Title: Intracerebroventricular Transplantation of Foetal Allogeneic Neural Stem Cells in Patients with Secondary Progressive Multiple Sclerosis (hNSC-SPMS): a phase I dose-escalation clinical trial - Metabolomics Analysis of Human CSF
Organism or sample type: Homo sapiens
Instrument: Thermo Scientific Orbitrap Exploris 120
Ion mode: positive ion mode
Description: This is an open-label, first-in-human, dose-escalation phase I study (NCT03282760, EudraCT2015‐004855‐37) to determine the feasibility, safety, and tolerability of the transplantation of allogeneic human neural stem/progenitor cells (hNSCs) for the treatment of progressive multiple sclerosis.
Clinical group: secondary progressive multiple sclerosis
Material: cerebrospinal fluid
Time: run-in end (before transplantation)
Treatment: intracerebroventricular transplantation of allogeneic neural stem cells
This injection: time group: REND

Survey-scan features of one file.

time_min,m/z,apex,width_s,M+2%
2.01,266.1727,3.8e5,1,-
2.01,151.1230,3.5e5,1,-
2.01,369.2636,1.3e5,1,-
2.01,544.3461,6.3e4,1,-
2.01,433.7993,4.9e4,12,-
2.01,486.1128,4.9e4,18,-
2.01,152.0164,4.8e4,1,-
2.01,335.1466,4.6e4,7,-
2.01,181.1223,4.3e4,13,-
2.01,319.1516,4.0e4,5,-
2.01,385.1834,3.6e4,1,-
2.01,407.2042,3.4e4,4,-
2.01,361.0796,3.6e5,1,-
2.01,422.3114,2.1e5,2,-
2.01,300.2897,1.8e5,1,-
2.01,244.2635,1.0e5,2,-
2.01,230.1056,9.6e4,1,-
2.01,221.1147,6.2e4,3,-
2.01,495.2543,5.1e4,1,-
2.01,147.9774,4.2e4,10,-
2.01,342.8688,3.6e4,4,-
2.01,340.2847,3.5e4,7,-
2.02,171.1492,2.1e5,18,-
2.02,297.1670,1.3e5,2,-
2.02,704.2117,5.0e4,12,-
2.02,261.1097,4.4e4,2,-
2.02,363.1779,4.2e4,6,-
2.02,431.2063,4.2e4,2,-
2.02,145.0760,4.0e5,1,-
2.02,304.2847,1.7e5,1,-
2.02,137.1074,8.0e4,2,-
2.02,245.2111,6.6e4,4,-
2.02,151.1118,4.6e4,4,-
2.02,478.8437,3.9e4,9,-
2.02,349.1623,3.5e4,8,-
2.03,186.1308,3.4e5,9,-
2.03,161.0813,3.1e5,1,-
2.03,130.5334,2.3e5,12,-
2.03,420.2898,4.5e4,9,-
2.03,311.1464,4.4e4,4,-
